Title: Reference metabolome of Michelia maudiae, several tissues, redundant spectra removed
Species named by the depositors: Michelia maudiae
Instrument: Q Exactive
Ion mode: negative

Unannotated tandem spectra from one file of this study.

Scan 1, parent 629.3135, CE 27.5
145.0289,100 315.1608,65 313.1454,62 119.0495,37 117.0338,18 163.0393,9 314.1493,8 316.1638,7 146.0322,5 167.1069,5

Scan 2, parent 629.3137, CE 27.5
145.0289,100 313.1452,99 315.1608,83 117.0337,18 119.0493,14 314.1493,12 163.0394,9 316.1624,8 121.0288,7 146.0323,6

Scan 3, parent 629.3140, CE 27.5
313.1454,100 145.0289,77 315.1612,68 119.0495,26 211.0762,26 163.0398,21 117.0339,14 314.1486,10 121.0284,8 133.0286,8

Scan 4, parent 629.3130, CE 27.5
211.0763,100 210.0685,12 227.0714,11 629.3132,10 212.0797,7 145.0287,2

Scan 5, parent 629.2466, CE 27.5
89.0234,100 59.0127,96 71.0127,68 179.0558,53 119.0343,40 101.0235,34 113.0236,27 593.1509,15 161.0449,13 161.0242,12

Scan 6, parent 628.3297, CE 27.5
628.3293,100 353.1643,7 93.0335,5 145.0288,3 323.1687,2 354.1711,2 235.0770,2 234.0559,2 276.0668,2 364.1551,2

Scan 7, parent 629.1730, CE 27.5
167.0345,100 125.0237,83 179.0345,82 137.0238,67 123.0445,66 301.0723,62 119.0495,61 195.0297,59 139.0394,54 85.0282,54

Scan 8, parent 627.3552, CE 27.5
59.0126,100 381.2072,22 133.0288,16 211.0766,10 309.2225,6 177.0192,5 121.0288,5 505.3328,5 293.2277,4 382.2112,3

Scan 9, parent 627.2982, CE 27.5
313.1454,100 161.0240,30 314.1487,9 133.0288,6 179.0347,4 135.0446,3 137.0237,3 134.0370,2

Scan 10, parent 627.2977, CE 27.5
313.1452,100 145.0289,94 117.0338,17 314.1485,10 167.1075,7 119.0494,6 163.0397,6 146.0324,5 124.0522,4 97.0649,2

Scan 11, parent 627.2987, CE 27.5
313.1453,100 145.0289,33 119.0495,20 163.0396,11 117.0339,11 314.1485,10 121.0287,3

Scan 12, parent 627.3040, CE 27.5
465.2713,100 135.0445,93 179.0346,57 161.0240,38 59.0127,30 627.3049,14 133.0289,13 466.2743,11 101.0235,9 71.0127,8

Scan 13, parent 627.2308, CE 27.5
89.0234,100 59.0126,98 71.0127,70 179.0558,46 119.0342,40 101.0235,33 113.0235,30 161.0454,12 85.0285,9 143.0344,9

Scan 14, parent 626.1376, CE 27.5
61.9872,100 563.1418,72 284.0333,58 255.0303,33 227.0350,18 564.1453,10 285.0397,9 256.0354,4

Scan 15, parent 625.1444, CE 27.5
625.1359,100 316.0230,56 299.0206,42 271.0255,39 161.0239,34 317.0300,22 162.0274,15 287.0204,15 133.0289,13 135.0444,11

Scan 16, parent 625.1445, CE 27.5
625.1363,100 316.0230,79 299.0204,45 161.0240,43 271.0255,42 607.2076,24 137.0238,19 287.0201,17 133.0289,16 317.0284,15

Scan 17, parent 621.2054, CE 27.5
191.0560,100 85.0285,11 93.0336,4 192.0592,4 279.1090,4 173.0451,3 87.0077,2 127.0394,2

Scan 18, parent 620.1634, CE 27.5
620.1637,100 324.0518,85 161.0239,58 341.0544,57 602.1533,52 323.0442,46 301.0360,43 133.0289,38 255.0306,37 151.0031,36

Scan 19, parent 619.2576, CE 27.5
459.1834,100 533.2203,91 619.2574,87 518.1966,48 460.1875,18 473.1989,16 534.2235,15 416.1649,10 519.2003,9 532.2122,9

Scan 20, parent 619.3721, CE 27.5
59.0126,100 499.3289,4 559.3495,4 517.3392,3

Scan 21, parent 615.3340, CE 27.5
299.1658,100 315.1607,63 145.0289,62 119.0495,14 163.0395,14 117.0337,12 300.1692,10 615.3323,8 161.0240,6 316.1644,6

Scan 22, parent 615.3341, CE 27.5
211.0763,100 299.1658,58 145.0289,32 315.1609,29 615.3339,18 210.0685,13 163.0395,7 212.0798,7 119.0495,7 300.1691,7

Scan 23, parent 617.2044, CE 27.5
273.0410,100 299.0204,71 317.0309,53 271.0252,48 151.0031,47 163.0032,42 109.0286,39 190.9984,19 161.0239,18 178.9981,18

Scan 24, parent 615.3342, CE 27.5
299.1658,100 315.1607,61 145.0289,50 211.0763,38 299.0205,32 271.0255,15 119.0495,13 163.0396,13 300.1693,11 117.0338,10

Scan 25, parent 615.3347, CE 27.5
299.1659,100 315.1609,93 145.0289,71 211.0765,27 119.0495,22 163.0396,20 615.3334,20 117.0337,14 300.1693,10 316.1643,9

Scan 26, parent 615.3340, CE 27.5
211.0763,100 315.1607,11 615.3337,11 210.0686,10 212.0797,7 145.0289,4 299.1660,4

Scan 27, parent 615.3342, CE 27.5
211.0763,100 615.3336,52 210.0686,12 443.1869,10 212.0796,7 93.0336,5 289.0510,4 315.1610,3 445.2030,3 265.0874,3

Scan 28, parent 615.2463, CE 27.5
387.1459,100 375.1458,94 312.1009,41 297.0775,40 327.1243,38 309.0779,25 357.0982,16 615.2451,16 324.1011,15 161.0240,15

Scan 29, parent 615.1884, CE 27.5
299.0203,100 271.0254,48 211.0764,27 299.1658,19 315.1606,16 145.0288,15 300.0247,10 199.0401,6 243.0299,5 461.1974,4

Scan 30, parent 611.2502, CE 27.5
611.2504,100 327.1609,55 93.0336,55 173.0239,19 421.2026,16 583.2557,9 152.9953,8 145.0289,8 315.1606,7 328.1650,7
